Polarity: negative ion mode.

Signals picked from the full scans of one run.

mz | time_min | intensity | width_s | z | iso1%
763.599 | 17.83 | 1.9e2 | 4 | - | -
572.708 | 17.83 | 1.6e2 | 3 | - | -
535.727 | 17.83 | 1.6e2 | 3 | - | -
274.865 | 17.83 | 1.3e2 | 3 | - | -
422.800 | 17.83 | 1.1e2 | 3 | - | -
607.697 | 17.83 | 1.0e2 | 4 | - | -
803.570 | 17.83 | 9.2e1 | 3 | - | -
180.905 | 17.83 | 1.8e2 | 4 | - | -
537.722 | 17.83 | 1.7e2 | 3 | - | -
570.720 | 17.83 | 1.7e2 | 4 | - | -
566.718 | 17.83 | 1.5e2 | 4 | - | -
521.727 | 17.83 | 1.4e2 | 3 | - | -
800.570 | 17.83 | 1.3e2 | 2 | 1 | 75
508.729 | 17.83 | 1.1e2 | 4 | - | -
230.874 | 17.83 | 9.4e1 | 4 | - | -
417.812 | 17.83 | 8.8e1 | 3 | - | -
162.938 | 17.83 | 8.7e1 | 4 | - | -
102.950 | 17.84 | 3.1e2 | 4 | - | -
263.872 | 17.84 | 2.0e2 | 3 | - | -
420.794 | 17.84 | 2.0e2 | 3 | - | -
307.859 | 17.84 | 2.0e2 | 3 | - | -
615.713 | 17.84 | 1.8e2 | 4 | - | -
217.868 | 17.84 | 1.7e2 | 3 | - | -
218.873 | 17.84 | 1.7e2 | 4 | - | -
174.883 | 17.84 | 1.2e2 | 3 | - | -
424.790 | 17.84 | 9.9e1 | 3 | - | -
173.876 | 17.85 | 1.7e2 | 4 | - | -
453.791 | 17.85 | 1.0e2 | 4 | - | -
163.849 | 17.88 | 8.9e1 | 4 | - | -
199.808 | 17.89 | 4.5e2 | 2 | - | -
164.842 | 17.89 | 2.6e2 | 2 | - | -
125.877 | 17.89 | 2.0e2 | 3 | - | -
126.886 | 17.89 | 1.4e2 | 4 | - | -
127.875 | 17.89 | 1.3e2 | 5 | - | -
128.881 | 17.89 | 8.4e1 | 5 | - | -
141.873 | 17.89 | 1.6e2 | 3 | - | -
127.876 | 17.89 | 1.3e2 | 4 | - | -
207.841 | 17.89 | 8.0e1 | 2 | - | -
122.898 | 17.90 | 7.8e1 | 3 | - | -
116.932 | 17.92 | 8.0e1 | 5 | - | -
102.951 | 17.95 | 2.2e2 | 16 | - | -
262.864 | 17.95 | 1.6e2 | 13 | - | -
217.866 | 17.95 | 1.3e2 | 16 | - | -
352.861 | 17.95 | 1.0e2 | 10 | - | -
453.792 | 17.96 | 1.1e2 | 11 | - | -
146.942 | 17.97 | 1.9e2 | 14 | - | -
570.719 | 17.97 | 1.6e2 | 13 | - | -
716.647 | 17.97 | 8.3e1 | 5 | - | -
218.874 | 17.98 | 1.1e2 | 16 | - | -
469.786 | 17.99 | 9.4e1 | 15 | - | -
615.715 | 17.99 | 8.7e1 | 2 | - | -
568.712 | 17.99 | 7.8e1 | 8 | - | -
525.715 | 18.00 | 7.7e1 | 5 | - | -
190.932 | 18.00 | 2.4e2 | 13 | - | -
307.861 | 18.01 | 1.8e2 | 13 | - | -
263.872 | 18.02 | 1.6e2 | 16 | - | -
334.797 | 18.04 | 7.7e1 | 13 | - | -
